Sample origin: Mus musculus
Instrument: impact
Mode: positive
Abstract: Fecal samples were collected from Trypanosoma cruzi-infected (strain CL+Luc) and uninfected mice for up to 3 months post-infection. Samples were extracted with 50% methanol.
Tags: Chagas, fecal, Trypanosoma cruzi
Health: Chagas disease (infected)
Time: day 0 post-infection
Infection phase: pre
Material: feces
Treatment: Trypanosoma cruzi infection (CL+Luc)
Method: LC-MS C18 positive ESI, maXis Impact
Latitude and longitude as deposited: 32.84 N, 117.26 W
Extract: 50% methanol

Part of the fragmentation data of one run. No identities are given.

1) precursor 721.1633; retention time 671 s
> 117.095:60
> 157.125:27
> 175.137:48
> 233.178:27
> 373.243:32
> 375.238:37
> 380.250:37
> 389.253:39
> 402.263:35
> 402.764:28
> 409.270:51
> 431.280:51
> 431.784:35
> 433.281:43
> 438.290:52
> 447.296:60
> 460.303:53
> 460.807:38
> 467.315:49
> 489.324:44
> 491.321:37
> 496.332:36
> 505.336:49
> 518.346:43
> 518.847:29
> 525.350:41
> 547.363:28
> 549.361:34
> 563.379:36
> 607.408:37
> 621.420:41
> 665.446:44
> 679.462:45
> 701.481:45
> 701.813:54
> 721.164:999

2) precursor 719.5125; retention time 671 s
> 115.080:413
> 117.096:739
> 157.127:418
> 175.138:688
> 186.128:333
> 233.178:456
> 375.236:499
> 380.250:320
> 389.253:565
> 402.263:403
> 409.270:569
> 431.283:693
> 431.785:368
> 433.280:525
> 438.290:533
> 447.296:741
> 460.303:569
> 460.804:358
> 467.312:351
> 489.322:560
> 491.322:455
> 496.335:615
> 505.336:506
> 518.349:556
> 525.354:325
> 547.365:355
> 549.365:406
> 563.383:425
> 607.402:436
> 621.420:488
> 665.448:597
> 679.460:677
> 716.155:761
> 716.491:999
> 716.827:639
> 717.162:345

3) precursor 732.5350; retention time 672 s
> 99.086:415
> 117.096:999
> 157.126:462
> 175.137:715
> 186.129:414
> 233.179:421
> 361.222:471
> 366.234:587
> 380.251:564
> 389.254:646
> 395.256:716
> 409.272:788
> 419.264:637
> 424.275:883
> 424.776:388
> 433.277:389
> 438.292:714
> 447.295:830
> 453.295:805
> 453.799:431
> 467.313:648
> 477.301:516
> 482.318:963
> 496.334:737
> 505.337:590
> 511.338:819
> 511.842:397
> 535.347:428
> 540.359:789
> 563.377:681
> 593.390:580
> 598.400:391
> 621.421:775
> 651.430:579
> 679.462:714
> 709.476:674

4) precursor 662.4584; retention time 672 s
> 87.050:360
> 99.086:286
> 117.096:465
> 133.091:582
> 175.138:377
> 177.118:275
> 226.957:298
> 233.179:337
> 319.174:298
> 389.249:476
> 410.267:272
> 417.265:292
> 446.288:356
> 447.295:325
> 475.309:461
> 496.337:290
> 504.326:359
> 519.330:270
> 533.354:293
> 555.358:293
> 563.380:305
> 570.870:323
> 584.388:330
> 609.380:284
> 620.414:296
> 621.413:319
> 653.413:326
> 659.443:316
> 659.691:420
> 659.937:811
> 660.194:999
> 660.440:675
> 660.693:279

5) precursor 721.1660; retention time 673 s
> 99.086:29
> 117.096:58
> 157.126:30
> 175.137:32
> 313.204:27
> 351.228:27
> 373.243:26
> 375.238:31
> 380.250:35
> 389.252:43
> 402.262:47
> 409.272:39
> 431.283:57
> 431.785:28
> 433.280:49
> 438.293:48
> 438.793:27
> 447.297:57
> 460.306:55
> 460.805:26
> 467.312:46
> 489.327:45
> 491.321:48
> 496.333:47
> 505.339:46
> 518.348:41
> 518.851:28
> 547.365:29
> 549.363:36
> 563.380:44
> 607.408:32
> 621.421:45
> 665.449:40
> 679.463:48
> 701.814:26
> 721.165:999

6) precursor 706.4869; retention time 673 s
> 99.086:37
> 115.080:38
> 117.096:96
> 175.137:76
> 186.127:39
> 233.179:52
> 380.249:78
> 389.253:75
> 409.273:99
> 409.770:50
> 438.293:134
> 438.795:38
> 447.298:95
> 467.312:101
> 467.813:48
> 496.334:76
> 496.835:65
> 505.339:81
> 525.351:83
> 554.377:37
> 563.377:62
> 621.420:71
> 679.464:102
> 680.470:38
> 686.807:393
> 687.142:434
> 687.476:217
> 687.809:85
> 702.819:86
> 702.973:68
> 703.148:43
> 703.229:101
> 703.481:118
> 703.729:74
> 703.980:41
> 706.490:999

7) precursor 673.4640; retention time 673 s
> 87.049:362
> 99.086:411
> 108.091:454
> 115.080:403
> 117.096:714
> 133.091:258
> 157.108:218
> 157.127:333
> 175.137:923
> 177.116:224
> 186.129:276
> 233.180:331
> 389.255:511
> 417.262:201
> 447.291:753
> 453.301:247
> 461.298:277
> 467.311:352
> 497.324:209
> 505.337:734
> 511.342:215
> 526.339:192
> 563.376:511
> 592.389:208
> 621.418:678
> 652.945:366
> 653.192:199
> 669.944:503
> 670.210:640
> 670.455:999
> 670.713:461
> 670.946:327
> 671.198:459
> 671.454:494

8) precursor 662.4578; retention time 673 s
> 87.050:377
> 99.085:329
> 115.081:447
> 117.095:562
> 175.138:319
> 177.117:340
> 233.176:312
> 388.246:296
> 409.274:334
> 417.270:410
> 438.289:323
> 439.279:399
> 446.286:463
> 447.292:412
> 461.296:348
> 467.313:462
> 475.312:337
> 496.338:421
> 505.333:489
> 518.344:334
> 519.336:347
> 525.355:493
> 534.344:347
> 541.355:295
> 548.357:366
> 555.368:381
> 583.399:296
> 584.387:323
> 591.397:297
> 592.389:354
> 621.417:300
> 659.696:393
> 659.933:557
> 660.191:999
> 660.442:569

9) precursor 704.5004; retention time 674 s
> 87.050:41
> 115.079:50
> 117.096:79
> 157.107:44
> 157.129:44
> 175.137:77
> 186.130:52
> 233.179:62
> 331.216:44
> 380.250:70
> 389.252:96
> 409.271:89
> 409.772:46
> 438.292:121
> 438.794:46
> 447.295:109
> 467.312:98
> 467.811:43
> 496.333:78
> 496.838:52
> 505.336:94
> 525.355:81
> 554.375:52
> 563.380:109
> 621.421:107
> 679.463:109
> 685.708:51
> 686.809:161
> 687.143:187
> 687.475:67
> 701.484:833
> 701.817:999
> 702.152:717
> 702.486:308
> 702.819:129
> 702.979:83

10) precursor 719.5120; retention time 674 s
> 99.086:414
> 115.080:372
> 117.096:887
> 157.126:493
> 175.138:942
> 233.180:506
> 373.241:432
> 375.238:533
> 380.248:454
> 389.254:602
> 402.260:656
> 409.269:756
> 431.282:999
> 433.280:730
> 438.290:785
> 438.793:350
> 447.296:824
> 460.304:676
> 460.804:498
> 467.314:722
> 467.814:390
> 489.324:664
> 491.322:656
> 496.333:531
> 505.335:768
> 518.344:597
> 525.354:432
> 547.366:504
> 549.362:498
> 563.380:760
> 576.391:427
> 607.405:559
> 621.420:777
> 665.448:775
> 679.464:733
> 716.491:357

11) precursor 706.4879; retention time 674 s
> 117.096:62
> 157.107:37
> 157.127:35
> 175.137:41
> 186.129:53
> 233.178:30
> 313.203:29
> 380.250:66
> 389.254:61
> 409.269:74
> 409.772:47
> 438.290:102
> 438.793:35
> 447.295:88
> 467.312:85
> 467.810:44
> 496.335:76
> 496.836:51
> 505.337:68
> 525.355:59
> 525.857:36
> 554.374:43
> 554.876:31
> 563.380:64
> 621.420:78
> 679.464:76
> 680.465:38
> 686.807:173
> 687.141:173
> 687.476:103
> 687.810:56
> 702.976:31
> 703.226:69
> 703.479:50
> 703.728:31
> 706.488:999

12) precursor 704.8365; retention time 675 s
> 99.086:78
> 115.081:97
> 117.096:231
> 175.137:135
> 186.128:111
> 233.179:96
> 351.230:116
> 380.251:140
> 380.751:81
> 389.254:182
> 409.271:231
> 409.774:80
> 438.291:224
> 438.794:102
> 447.296:286
> 467.313:257
> 467.815:160
> 496.333:187
> 496.835:102
> 505.338:220
> 525.354:128
> 554.373:79
> 563.379:225
> 583.398:99
> 621.423:230
> 679.463:231
> 686.807:319
> 687.139:290
> 687.472:147
> 701.482:661
> 701.816:999
> 702.150:720
> 702.486:377
> 702.822:147
> 702.978:161
> 703.228:210

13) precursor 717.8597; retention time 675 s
> 99.086:380
> 115.080:351
> 117.096:779
> 175.138:571
> 186.129:436
> 233.179:314
> 373.244:309
> 375.239:395
> 380.251:379
> 389.254:566
> 402.262:540
> 409.271:777
> 431.282:999
> 431.786:317
> 433.279:616
> 438.292:581
> 438.792:318
> 447.296:717
> 460.306:793
> 460.804:349
> 467.313:822
> 489.326:748
> 489.827:333
> 491.322:599
> 496.333:635
> 505.337:729
> 518.346:522
> 518.848:391
> 525.351:408
> 547.360:350
> 549.362:490
> 563.379:507
> 607.407:491
> 621.421:591
> 665.446:471
> 679.463:613

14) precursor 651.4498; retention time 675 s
> 117.096:305
> 175.136:340
> 197.121:246
> 391.231:325
> 403.255:272
> 410.259:401
> 424.275:304
> 432.271:259
> 439.283:292
> 446.285:377
> 460.302:246
> 468.300:305
> 475.315:348
> 482.316:353
> 490.321:252
> 497.323:308
> 504.327:336
> 511.339:450
> 519.339:251
> 548.352:335
> 548.856:242
> 563.379:308
> 569.880:304
> 577.376:317
> 628.418:248
> 648.439:463
> 648.682:305
> 648.931:717
> 649.188:999
> 649.427:831
> 649.689:360
> 649.942:309

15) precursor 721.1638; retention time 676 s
> 115.080:22
> 117.096:44
> 157.127:24
> 175.137:30
> 373.243:32
> 375.241:32
> 380.249:27
> 389.255:36
> 402.264:40
> 409.272:39
> 431.283:50
> 431.785:25
> 433.279:42
> 438.292:47
> 447.296:45
> 460.305:48
> 460.806:26
> 467.312:41
> 467.814:26
> 489.324:46
> 489.825:23
> 491.322:33
> 496.333:40
> 505.337:38
> 518.348:39
> 518.849:27
> 525.352:25
> 547.367:24
> 549.363:27
> 563.379:32
> 576.390:24
> 607.405:33
> 621.419:36
> 665.448:44
> 679.462:46
> 721.164:999

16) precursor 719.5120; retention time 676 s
> 117.096:999
> 157.127:467
> 175.137:679
> 186.127:453
> 233.179:599
> 373.242:399
> 375.238:528
> 380.251:474
> 389.255:603
> 402.262:558
> 409.270:614
> 409.773:399
> 431.282:768
> 433.281:769
> 438.294:657
> 438.792:414
> 447.295:812
> 460.303:846
> 460.808:388
> 467.313:589
> 467.813:513
> 489.323:781
> 489.826:374
> 491.323:707
> 496.334:513
> 505.337:808
> 518.346:622
> 525.356:417
> 547.367:412
> 549.363:636
> 554.373:387
> 563.379:720
> 607.406:584
> 621.422:656
> 665.447:653
> 679.463:832

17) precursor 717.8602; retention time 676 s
> 115.080:479
> 117.096:769
> 157.126:399
> 175.137:669
> 373.241:450
> 375.238:574
> 380.249:664
> 389.253:778
> 402.263:811
> 409.271:691
> 409.770:375
> 431.283:911
> 431.785:398
> 433.281:739
> 438.291:747
> 438.793:431
> 447.296:985
> 460.303:999
> 460.809:379
> 467.312:742
> 467.811:400
> 489.326:882
> 489.828:391
> 491.323:623
> 496.334:758
> 505.338:631
> 518.346:627
> 525.357:577
> 547.370:488
> 549.363:490
> 554.376:381
> 563.379:803
> 607.405:675
> 621.420:611
> 665.450:673
> 679.462:747

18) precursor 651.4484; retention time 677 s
> 115.080:515
> 117.095:999
> 133.090:716
> 367.223:434
> 381.235:525
> 388.245:680
> 391.232:761
> 395.256:432
> 402.260:482
> 438.289:461
> 439.286:666
> 446.287:697
> 447.292:515
> 453.296:619
> 454.292:455
> 496.328:596
> 519.338:476
> 533.352:451
> 533.858:453
> 540.360:507
> 548.357:540
> 563.371:521
> 569.381:436
> 591.394:480
> 598.399:554
> 613.408:465
> 648.441:943
> 648.683:480
> 648.926:691
> 649.182:757
> 649.435:792
> 649.930:461

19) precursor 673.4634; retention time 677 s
> 87.049:122
> 115.082:125
> 117.095:425
> 157.116:114
> 157.125:145
> 175.136:285
> 233.177:173
> 371.246:114
> 380.253:114
> 389.253:150
> 409.273:137
> 431.285:113
> 438.287:188
> 438.789:132
> 446.289:114
> 447.298:289
> 467.308:129
> 489.323:146
> 505.340:265
> 525.357:147
> 563.373:165
> 583.395:140
> 584.387:116
> 621.414:224
> 652.688:162
> 652.940:221
> 653.191:137
> 653.442:127
> 655.386:129
> 669.952:488
> 670.207:639
> 670.460:999
> 670.710:490
> 670.964:284
> 671.199:148
> 671.452:184

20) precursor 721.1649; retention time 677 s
> 117.095:45
> 157.127:24
> 175.137:32
> 186.129:22
> 373.242:31
> 375.238:30
> 380.251:31
> 389.255:32
> 402.263:39
> 409.271:41
> 431.284:47
> 431.787:26
> 433.281:41
> 438.292:50
> 438.794:20
> 447.296:46
> 460.306:51
> 460.807:28
> 467.314:43
> 467.812:24
> 489.326:46
> 489.827:30
> 491.321:36
> 496.334:37
> 505.339:36
> 518.345:36
> 518.850:23
> 525.354:27
> 547.366:31
> 549.365:27
> 563.380:33
> 607.407:33
> 621.422:39
> 665.447:40
> 679.463:36
> 721.165:999

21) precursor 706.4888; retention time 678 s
> 99.086:23
> 117.096:54
> 157.109:22
> 175.137:44
> 186.129:35
> 313.203:28
> 331.211:23
> 351.228:37
> 371.245:31
> 380.251:58
> 380.752:27
> 389.256:64
> 409.271:76
> 409.774:43
> 429.286:23
> 438.293:100
> 438.795:43
> 447.296:86
> 448.300:23
> 467.314:93
> 467.814:43
> 496.335:71
> 496.836:39
> 505.337:66
> 525.356:54
> 525.855:33
> 554.375:37
> 554.878:24
> 563.378:60
> 621.422:77
> 622.425:24
> 679.464:88
> 680.467:33
> 686.805:33
> 687.143:41
> 706.490:999

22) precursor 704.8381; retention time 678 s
> 117.096:548
> 157.109:237
> 175.137:446
> 186.129:353
> 215.151:245
> 233.179:310
> 313.202:276
> 351.229:243
> 371.245:278
> 380.250:515
> 389.255:648
> 409.272:633
> 409.774:367
> 438.292:789
> 438.794:408
> 447.297:999
> 467.314:781
> 467.814:427
> 496.334:667
> 496.836:387
> 505.338:860
> 525.355:515
> 525.858:323
> 554.376:357
> 554.879:264
> 563.380:681
> 583.398:237
> 621.422:750
> 679.464:805
> 680.467:335
> 686.806:238
> 701.485:498
> 701.818:668
> 702.149:384
> 702.487:264
> 703.231:309

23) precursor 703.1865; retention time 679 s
> 117.096:489
> 157.108:226
> 157.126:246
> 175.137:493
> 186.129:389
> 233.179:372
> 313.203:317
> 331.215:232
> 351.231:317
> 371.246:290
> 380.252:653
> 389.255:662
> 409.271:771
> 409.772:376
> 438.292:908
> 438.795:430
> 447.297:942
> 467.314:912
> 467.816:426
> 496.334:883
> 496.836:386
> 505.339:709
> 525.356:616
> 525.857:310
> 554.377:418
> 554.880:277
> 563.379:666
> 564.383:247
> 583.400:304
> 621.423:795
> 679.464:999
> 680.467:272
> 699.972:230
> 700.219:383
> 700.474:337
> 701.484:533

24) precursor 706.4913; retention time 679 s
> 117.097:51
> 157.109:21
> 157.128:23
> 175.138:34
> 186.130:27
> 233.179:20
> 313.203:31
> 331.213:23
> 351.231:25
> 371.245:24
> 380.250:53
> 380.754:23
> 389.256:61
> 409.272:70
> 409.774:31
> 438.292:84
> 438.795:39
> 447.298:79
> 448.300:21
> 467.314:87
> 467.815:45
> 496.335:69
> 496.837:37
> 505.338:66
> 525.356:52
> 525.858:29
> 554.377:38
> 554.879:23
> 563.382:60
> 583.400:22
> 621.423:67
> 622.429:23
> 679.468:79
> 680.468:25
> 686.812:20
> 706.492:999

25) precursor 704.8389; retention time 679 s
> 117.096:568
> 157.109:290
> 157.127:249
> 175.138:549
> 186.129:372
> 233.180:302
> 313.204:289
> 331.214:290
> 351.231:311
> 371.246:319
> 380.251:567
> 389.255:715
> 409.271:787
> 409.773:356
> 438.292:920
> 438.795:458
> 447.298:999
> 448.299:233
> 467.314:858
> 467.816:400
> 496.336:697
> 496.838:402
> 505.340:798
> 506.341:244
> 525.357:560
> 525.859:352
> 554.377:425
> 554.880:229
> 563.381:805
> 583.400:273
> 621.423:809
> 622.425:291
> 679.467:922
> 680.469:350
> 701.484:308
> 701.820:383

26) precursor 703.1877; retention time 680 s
> 117.096:471
> 157.127:275
> 175.138:501
> 186.129:343
> 233.179:253
> 313.204:310
> 331.214:266
> 351.231:295
> 371.247:264
> 380.251:600
> 389.255:730
> 409.272:888
> 409.773:365
> 438.294:999
> 438.794:378
> 447.297:892
> 448.300:248
> 467.313:870
> 467.816:502
> 496.336:817
> 496.836:395
> 505.340:832
> 525.355:634
> 525.858:301
> 554.376:404
> 554.880:266
> 563.381:752
> 583.400:251
> 621.423:804
> 622.428:247
> 679.465:867
> 680.468:365
> 699.970:294
> 700.220:465
> 700.475:326
> 701.485:436

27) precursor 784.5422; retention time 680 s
> 87.051:21
> 99.086:46
> 117.096:50
> 157.128:34
> 175.138:40
> 233.179:37
> 333.192:31
> 371.246:24
> 380.253:29
> 381.242:22
> 389.255:31
> 409.272:36
> 410.264:34
> 410.763:22
> 438.291:31
> 439.286:36
> 447.296:37
> 467.316:41
> 468.308:29
> 496.336:33
> 497.326:35
> 497.825:26
> 505.336:26
> 525.356:31
> 526.348:38
> 526.846:28
> 554.371:25
> 555.368:37
> 584.388:35
> 613.412:29
> 621.420:31
> 679.465:41
> 681.450:22
> 737.512:38
> 739.493:31
> 784.542:999

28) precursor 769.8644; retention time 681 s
> 99.085:35
> 117.096:52
> 157.127:41
> 175.139:32
> 186.129:27
> 380.250:24
> 388.246:34
> 389.253:26
> 409.269:33
> 417.271:39
> 424.277:24
> 438.291:49
> 446.288:55
> 446.789:25
> 447.294:35
> 463.293:27
> 467.313:41
> 467.814:26
> 475.313:36
> 496.334:33
> 504.331:39
> 505.339:44
> 525.353:33
> 533.351:33
> 562.373:38
> 563.380:28
> 621.421:24
> 637.415:26
> 679.465:44
> 706.157:25
> 706.491:24
> 720.833:38
> 721.168:47
> 737.504:39
> 753.505:33
> 769.865:999

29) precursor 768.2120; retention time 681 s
> 99.086:475
> 115.081:569
> 117.096:975
> 157.127:915
> 175.137:999
> 233.179:675
> 388.249:444
> 389.257:656
> 405.249:730
> 409.272:546
> 417.269:819
> 438.292:651
> 446.290:602
> 447.292:967
> 463.290:653
> 467.314:674
> 475.310:928
> 496.336:805
> 504.334:632
> 504.833:526
> 505.340:687
> 525.353:470
> 533.351:472
> 562.377:610
> 563.380:692
> 591.393:463
> 621.421:670
> 679.466:641
> 695.459:549
> 720.837:748
> 721.164:758
> 737.508:767
> 753.496:515
> 764.857:832
> 765.195:708
> 765.526:600

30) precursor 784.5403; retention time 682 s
> 99.086:34
> 117.096:60
> 157.128:33
> 175.138:36
> 186.128:29
> 233.180:24
> 380.247:32
> 381.240:32
> 389.257:33
> 409.266:39
> 410.262:41
> 438.288:41
> 438.796:24
> 439.283:45
> 439.785:31
> 447.295:40
> 449.275:24
> 467.312:39
> 468.307:44
> 496.330:40
> 496.834:24
> 497.327:37
> 497.824:24
> 525.362:27
> 526.346:36
> 526.845:29
> 555.367:38
> 555.868:28
> 584.388:31
> 613.409:29
> 621.424:29
> 679.463:40
> 681.447:30
> 737.508:35
> 739.482:29
> 784.539:999

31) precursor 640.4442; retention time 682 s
> 87.050:861
> 117.095:449
> 375.241:432
> 377.218:421
> 395.257:659
> 402.263:530
> 417.259:468
> 424.272:491
> 429.286:511
> 432.286:415
> 438.283:564
> 447.293:651
> 449.280:550
> 453.296:466
> 460.303:502
> 482.317:435
> 491.317:460
> 496.339:477
> 511.335:415
> 525.350:634
> 547.366:570
> 554.879:463
> 563.375:527
> 581.350:415
> 584.391:631
> 637.929:547
> 638.177:999
> 638.428:575
> 638.691:435

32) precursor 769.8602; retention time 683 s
> 99.085:23
> 117.096:43
> 157.126:29
> 175.136:37
> 380.248:23
> 388.244:33
> 389.252:33
> 405.246:28
> 409.269:30
> 417.266:48
> 431.281:26
> 438.292:32
> 446.287:44
> 446.789:25
> 447.294:40
> 463.289:23
> 467.310:36
> 475.307:49
> 475.811:26
> 496.333:36
> 504.330:35
> 505.334:39
> 525.350:24
> 533.350:39
> 562.371:28
> 563.377:34
> 579.376:25
> 591.393:22
> 621.420:35
> 679.457:35
> 695.452:27
> 720.828:30
> 721.160:24
> 737.501:32
> 753.503:32
> 769.860:999

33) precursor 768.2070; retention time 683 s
> 99.085:476
> 115.079:639
> 117.096:946
> 157.127:605
> 175.136:936
> 233.178:470
> 366.234:462
> 380.249:588
> 388.243:592
> 389.251:599
> 405.248:690
> 409.269:611
> 417.268:647
> 438.291:499
> 446.288:999
> 447.295:678
> 467.312:674
> 475.310:808
> 475.811:448
> 496.331:527
> 504.328:718
> 504.834:479
> 505.337:677
> 533.353:659
> 562.374:470
> 563.376:717
> 591.391:459
> 621.420:684
> 679.459:677
> 695.458:492
> 720.830:584
> 721.166:680
> 737.505:590
> 753.497:526
> 764.850:432
> 765.186:485

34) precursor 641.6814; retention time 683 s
> 117.096:34
> 133.090:46
> 380.242:25
> 388.237:28
> 389.251:42
> 431.285:26
> 438.286:30
> 447.290:28
> 453.292:28
> 467.808:27
> 475.308:25
> 489.322:28
> 489.824:25
> 496.322:25
> 497.323:42
> 504.329:26
> 511.340:58
> 518.348:26
> 525.853:28
> 526.341:32
> 540.356:39
> 540.861:26
> 548.359:26
> 554.381:30
> 563.364:39
> 607.402:30
> 621.411:33
> 628.407:27
> 639.396:40
> 641.680:999

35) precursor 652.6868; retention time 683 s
> 117.096:47
> 133.090:28
> 177.116:29
> 226.955:32
> 389.254:34
> 393.209:27
> 409.272:32
> 419.267:29
> 431.281:44
> 438.295:40
> 440.272:34
> 447.292:57
> 453.302:31
> 467.309:39
> 489.321:31
> 496.332:40
> 496.833:27
> 505.334:45
> 509.293:26
> 511.328:32
> 518.338:41
> 525.350:37
> 540.357:31
> 547.365:25
> 554.378:35
> 556.354:26
> 563.365:32
> 585.380:25
> 592.390:35
> 621.405:28
> 625.379:31
> 649.440:31
> 652.686:999

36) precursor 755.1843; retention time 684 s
> 117.095:45
> 175.137:40
> 186.129:29
> 361.222:26
> 380.247:29
> 389.252:33
> 395.252:33
> 409.269:38
> 419.262:31
> 424.276:51
> 424.776:25
> 438.291:46
> 447.295:41
> 453.295:58
> 453.796:25
> 467.311:39
> 482.315:49
> 496.334:39
> 505.335:30
> 511.338:44
> 511.836:25
> 525.352:34
> 535.345:33
> 540.362:35
> 563.375:33
> 569.379:30
> 621.420:35
> 651.429:28
> 679.460:45
> 706.154:54
> 706.489:76
> 706.824:43
> 709.472:27
> 737.502:40
> 738.508:24
> 755.184:999

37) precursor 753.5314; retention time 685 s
> 99.084:332
> 117.095:826
> 157.127:404
> 175.137:580
> 186.129:411
> 233.177:473
> 389.254:433
> 409.269:568
> 419.264:389
> 424.274:623
> 438.289:461
> 447.292:565
> 453.295:530
> 453.794:315
> 467.313:556
> 477.306:431
> 482.316:730
> 496.334:564
> 505.337:460
> 511.338:374
> 540.358:460
> 563.377:390
> 569.380:354
> 593.390:394
> 621.421:537
> 651.429:418
> 679.460:566
> 706.151:999
> 706.485:984
> 706.821:702
> 707.156:355
> 709.469:462
> 737.500:476
> 750.176:536
> 750.508:648
> 750.844:498

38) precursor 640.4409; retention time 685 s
> 99.084:535
> 117.095:863
> 157.124:508
> 175.137:678
> 177.116:488
> 233.179:538
> 349.187:505
> 373.240:500
> 374.234:512
> 402.261:675
> 409.269:863
> 424.275:586
> 431.285:500
> 447.286:702
> 467.312:999
> 467.812:518
> 490.314:535
> 496.333:521
> 497.332:524
> 518.340:559
> 519.343:702
> 525.350:827
> 541.349:497
> 547.364:518
> 554.370:625
> 563.365:642
> 577.371:702
> 583.390:598
> 622.428:530
> 637.419:705
> 638.440:485

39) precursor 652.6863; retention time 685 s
> 117.096:64
> 133.090:48
> 144.080:34
> 157.126:40
> 166.094:31
> 177.116:39
> 186.129:29
> 226.953:30
> 371.245:34
> 380.247:46
> 389.248:39
> 410.259:34
> 438.286:38
> 438.796:39
> 440.267:31
> 447.296:47
> 460.302:43
> 460.801:34
> 467.308:48
> 489.312:29
> 496.329:36
> 496.830:36
> 498.314:32
> 519.336:30
> 525.350:65
> 525.856:32
> 554.375:40
> 556.357:30
> 563.364:29
> 567.339:33
> 583.400:51
> 612.409:31
> 613.395:31
> 621.413:49
> 625.380:34
> 652.687:999

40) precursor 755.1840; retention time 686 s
> 99.086:26
> 117.095:42
> 175.137:40
> 361.223:24
> 366.232:30
> 380.249:34
> 389.256:31
> 395.254:38
> 409.269:41
> 419.264:31
> 424.275:37
> 438.290:50
> 447.294:39
> 453.294:49
> 467.312:43
> 467.812:25
> 477.305:32
> 482.317:32
> 496.331:37
> 505.336:41
> 511.339:40
> 511.840:25
> 525.351:24
> 535.348:25
> 540.359:25
> 563.375:26
> 569.379:28
> 621.420:30
> 651.430:24
> 679.461:30
> 706.153:29
> 706.487:55
> 706.815:34
> 709.472:37
> 737.502:36
> 755.185:999
